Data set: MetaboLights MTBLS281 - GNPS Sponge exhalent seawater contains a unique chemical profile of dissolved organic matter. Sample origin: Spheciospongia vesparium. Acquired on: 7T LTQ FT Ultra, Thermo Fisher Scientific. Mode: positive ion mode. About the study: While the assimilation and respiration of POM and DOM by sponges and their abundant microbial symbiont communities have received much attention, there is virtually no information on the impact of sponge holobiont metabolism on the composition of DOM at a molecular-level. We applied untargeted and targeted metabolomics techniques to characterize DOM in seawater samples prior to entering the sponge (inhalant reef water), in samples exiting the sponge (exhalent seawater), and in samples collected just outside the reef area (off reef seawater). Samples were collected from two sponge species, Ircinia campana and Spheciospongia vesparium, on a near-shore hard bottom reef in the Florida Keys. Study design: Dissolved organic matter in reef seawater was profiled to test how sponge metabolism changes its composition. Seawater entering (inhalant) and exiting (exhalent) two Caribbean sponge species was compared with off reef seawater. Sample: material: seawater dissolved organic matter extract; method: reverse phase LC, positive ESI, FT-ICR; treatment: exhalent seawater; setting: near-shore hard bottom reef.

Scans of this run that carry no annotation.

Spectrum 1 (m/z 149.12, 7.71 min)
58.9497;7
72.9035;100
107.0926;6
116.9319;44
121.0737;8
130.9537;82

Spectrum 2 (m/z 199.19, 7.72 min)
68.9021;7
82.8903;6
84.0066;3
84.9122;4
97.0427;7
98.0432;9
108.1216;5
110.0474;6
111.9532;5
115.0800;3
125.0133;4
126.0740;4
138.1033;3
138.8226;7
140.0320;5
153.0937;17
155.1859;9
155.9732;5
157.0479;7
158.0080;20
162.9517;22
164.1076;4
167.0173;8
169.9747;70
171.0472;15
181.0092;100
182.0337;28

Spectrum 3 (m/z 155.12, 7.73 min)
72.9244;47
94.9807;51
96.9284;6
98.9204;11
108.9595;31
111.0652;5
112.1003;5
112.9566;21
113.9769;10
122.9854;6
124.9769;4
127.0717;20
136.9760;100
138.0357;7

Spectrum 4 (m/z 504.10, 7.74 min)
290.1227;43
348.2277;3
358.1286;6
376.2191;18
377.1937;3
441.1157;3
442.2790;7
444.2903;4
458.1610;6
459.2042;8
460.2236;7
467.1129;3
468.0878;12
469.0928;5
474.1428;10
485.2356;29
486.1663;100
487.1625;21

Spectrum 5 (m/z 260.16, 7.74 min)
156.0212;11
173.9524;3
175.1766;4
186.0585;7
187.2060;4
188.1482;3
190.0455;6
198.1278;7
199.0075;6
200.0287;11
201.1862;10
202.2406;3
203.1269;3
213.0982;4
214.1281;15
215.0889;17
216.1093;18
217.0540;8
218.0447;17
219.1080;7
224.1104;7
225.0341;6
230.2149;4
232.1606;16
241.1823;10
242.0317;100
243.0750;31
245.1986;9
251.1178;5

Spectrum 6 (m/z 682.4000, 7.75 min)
313.3716;4
321.1992;4
422.3924;3
450.2463;4
496.2003;3
505.1703;5
507.2925;4
508.8076;4
514.9706;3
562.1831;7
565.9476;6
584.1234;4
587.3342;4
594.3898;4
611.0416;7
618.2149;4
620.1569;4
621.2076;3
622.3868;6
627.9537;7
636.2098;9
637.1400;8
638.2000;36
639.9639;3
645.7892;9
646.3067;16
647.3267;4
650.3873;4
664.1421;100
665.1539;34
672.7310;5
673.8867;4

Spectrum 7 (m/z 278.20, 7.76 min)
156.0443;7
174.1311;100
236.1274;21
260.1021;20
261.1414;5

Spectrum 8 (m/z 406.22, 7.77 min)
220.1358;3
332.1391;3
342.1275;4
344.2208;6
346.1886;6
347.0776;3
360.1137;17
361.0639;6
362.2779;15
370.2360;10
371.0439;5
374.2196;6
378.1729;4
388.1285;100
389.1026;35
396.7703;5
406.2168;9

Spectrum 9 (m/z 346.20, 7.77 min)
231.1181;3
243.2973;3
244.1355;3
256.1717;4
258.2628;4
266.1494;4
273.1346;4
274.1310;5
282.3378;4
284.2472;15
286.1300;10
287.1948;4
288.2567;5
289.2996;3
300.2153;11
301.2392;6
302.1671;19
303.1827;7
310.1065;14
310.9997;6
314.0733;7
318.1500;6
327.1022;4
328.0795;100
328.9753;44
337.0503;3

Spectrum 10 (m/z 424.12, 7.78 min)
281.1064;3
362.2797;7
363.1979;6
364.2355;5
378.0266;15
379.1078;7
380.0777;13
387.2018;6
388.0777;11
388.9630;5
392.1075;6
396.2631;3
405.2060;40
406.1284;100
407.1032;21

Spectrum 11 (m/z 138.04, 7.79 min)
82.0226;24
95.0744;12
96.1071;100
96.9989;23
109.0124;5
109.9032;35
111.0477;26
116.9955;13
119.8838;71
121.0153;40

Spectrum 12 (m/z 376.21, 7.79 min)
312.1995;5
314.2296;43
315.1410;10
316.2109;5
330.1430;12
331.2138;7
332.1796;11
340.1996;7
341.1313;6
348.2276;6
357.2341;9
358.1742;100
359.1337;35

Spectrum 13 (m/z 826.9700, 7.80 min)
465.4339;8
507.3211;9
519.3914;8
559.3453;7
581.2217;13
590.0759;10
601.0002;8
608.0768;12
619.8577;15
686.8347;12
692.2333;10
696.3853;7
718.0572;7
720.3983;9
721.0146;8
729.1188;11
733.0025;8
748.1736;8
764.1974;8
774.1671;9
782.1934;42
783.2013;24
783.8226;6
790.1699;16
790.9036;34
791.7452;7
792.3223;11
794.1616;6
795.3257;23
796.4555;9
798.8876;10
800.6217;18
808.2131;100
809.0666;88
810.2858;20
814.8546;18

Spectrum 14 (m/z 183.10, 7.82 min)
122.9701;10
137.0484;5
140.9727;6
141.8243;16
155.0768;5
164.9944;100

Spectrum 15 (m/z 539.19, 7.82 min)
450.0138;4
456.8589;3
464.9983;4
467.1219;3
475.2600;3
475.9715;3
477.1960;8
478.1248;4
479.0423;4
493.2542;8
494.1244;5
495.1395;13
495.9672;3
502.1180;3
503.0309;21
504.0873;5
507.2176;3
511.2006;5
520.2498;29
521.1372;100
522.0842;17
530.5930;3

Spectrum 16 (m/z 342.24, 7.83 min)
214.2059;7
256.0626;10
272.3409;3
274.2254;24
282.1292;11
296.1498;17
297.1018;9
298.1524;14
299.0543;3
306.2114;15
307.0016;6
310.2279;10
314.0736;10
324.0825;100
325.0829;33
333.2477;8

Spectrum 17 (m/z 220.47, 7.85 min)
136.9738;4
137.9969;3
150.1385;5
160.0216;10
161.0404;6
162.0289;4
164.0677;6
174.0255;16
175.1147;6
175.9758;8
177.0639;10
177.9989;22
179.0317;6
180.0641;3
184.1544;7
188.1030;5
188.9916;4
190.1807;6
192.0164;19
192.9425;8
202.0184;100
202.9968;67
203.9143;3
205.0594;7
211.0041;3

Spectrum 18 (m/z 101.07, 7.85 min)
72.9987;41
83.0312;100
84.0435;3

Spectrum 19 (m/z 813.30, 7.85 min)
325.2210;3
388.1371;3
459.1003;4
511.1874;3
549.2650;3
581.8506;3
597.9056;9
680.3666;6
687.4270;3
704.2825;3
708.3839;3
713.4141;4
731.3097;3
733.4295;7
751.4063;13
769.3775;14
772.6368;4
773.4215;5
777.1440;17
786.2697;8
794.0444;6
795.1134;100
796.0018;4
796.5309;7
804.0122;4

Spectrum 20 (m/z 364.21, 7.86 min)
274.2668;3
276.2708;4
300.1909;4
301.1049;4
302.2337;7
303.1779;6
304.1667;9
305.2285;4
314.2856;3
318.2040;25
319.2302;14
320.1699;19
321.1739;5
328.0899;7
329.1040;3
332.1721;15
336.2027;4
345.1994;11
346.1385;100
347.1631;36
354.6820;3

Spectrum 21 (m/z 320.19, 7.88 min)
190.0971;3
202.1649;3
220.1949;3
221.0258;6
246.0996;4
258.1348;5
260.1919;9
274.1857;17
275.1941;3
276.1662;15
277.0752;4
284.1723;11
292.1777;3
302.1356;100
303.0854;16
311.2741;4

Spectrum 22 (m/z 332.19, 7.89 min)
162.1895;3
176.1146;3
202.2437;3
216.1028;3
232.1376;4
246.2456;3
258.1554;5
260.2924;4
268.1934;5
270.2426;5
271.1679;3
272.0353;5
273.2296;3
274.0619;3
286.0603;26
287.0406;10
288.0940;17
289.0256;4
296.0623;7
296.9963;7
304.1398;9
314.0998;87
315.0692;34
332.1904;100

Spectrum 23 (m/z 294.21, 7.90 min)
162.0903;3
232.1992;6
234.0999;7
236.1660;7
248.0932;12
248.9528;5
250.1644;14
258.1754;7
262.1217;6
266.0883;4
276.2040;100
277.1440;19

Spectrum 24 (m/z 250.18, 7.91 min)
190.0047;8
191.1150;3
204.0613;12
206.1156;11
208.2114;8
232.1275;100
233.1065;10

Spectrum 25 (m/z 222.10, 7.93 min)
87.9688;10
97.9752;3
102.1001;4
115.9854;8
130.0045;15
138.0358;3
148.0189;42
152.0694;3
162.0058;7
166.0795;5
175.1418;4
176.0917;11
177.0784;5
178.0975;4
180.0887;6
190.1130;6
194.0195;5
203.1230;29
204.0473;100
205.0420;7
206.0082;3
206.9922;4
213.1483;4

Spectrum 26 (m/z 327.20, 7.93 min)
132.9919;75
177.0083;38
195.0912;4
197.0508;3
199.1519;3
220.9953;18
239.1940;14
263.1073;6
265.0831;12
267.0555;6
268.0675;4
273.2680;3
281.0542;25
282.1238;4
283.0974;27
284.1434;4
291.1021;11
292.0000;7
295.1411;5
299.1265;6
308.0798;4
309.1189;100
310.1366;28
318.1183;4

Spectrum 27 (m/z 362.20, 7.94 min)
232.0405;4
246.0370;4
273.1815;4
274.1623;5
288.1922;3
290.1306;4
300.1432;9
301.2460;6
302.2519;4
304.1539;5
316.1462;16
317.1362;6
318.1783;40
319.1342;9
326.0981;11
327.1088;7
330.2380;4
334.1897;4
335.1288;3
343.1726;10
344.1673;100
345.0642;44
352.7577;3

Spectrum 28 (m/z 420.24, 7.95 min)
358.1735;4
374.1714;9
375.0387;3
376.1728;11
384.1047;11
385.1228;5
388.1772;4
402.1782;100
403.0833;21

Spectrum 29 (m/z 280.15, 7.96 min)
175.0239;8
178.0920;3
194.1756;4
202.2278;3
206.1623;3
218.1996;6
219.0055;3
220.1306;8
221.0677;18
234.1030;10
235.2589;4
236.1095;7
238.0858;3
244.0962;8
248.1284;12
252.1427;6
261.1678;5
262.1421;100
263.0995;6

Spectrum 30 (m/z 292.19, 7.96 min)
146.9772;5
162.0525;3
193.1655;4
206.2013;3
218.1832;5
230.1970;4
231.0047;4
232.1990;5
233.0895;5
246.1165;16
247.0838;5
248.0607;14
250.2069;4
256.2690;10
257.1306;6
260.1201;13
263.2688;3
264.2329;8
274.0870;100
275.1170;25
282.8033;4
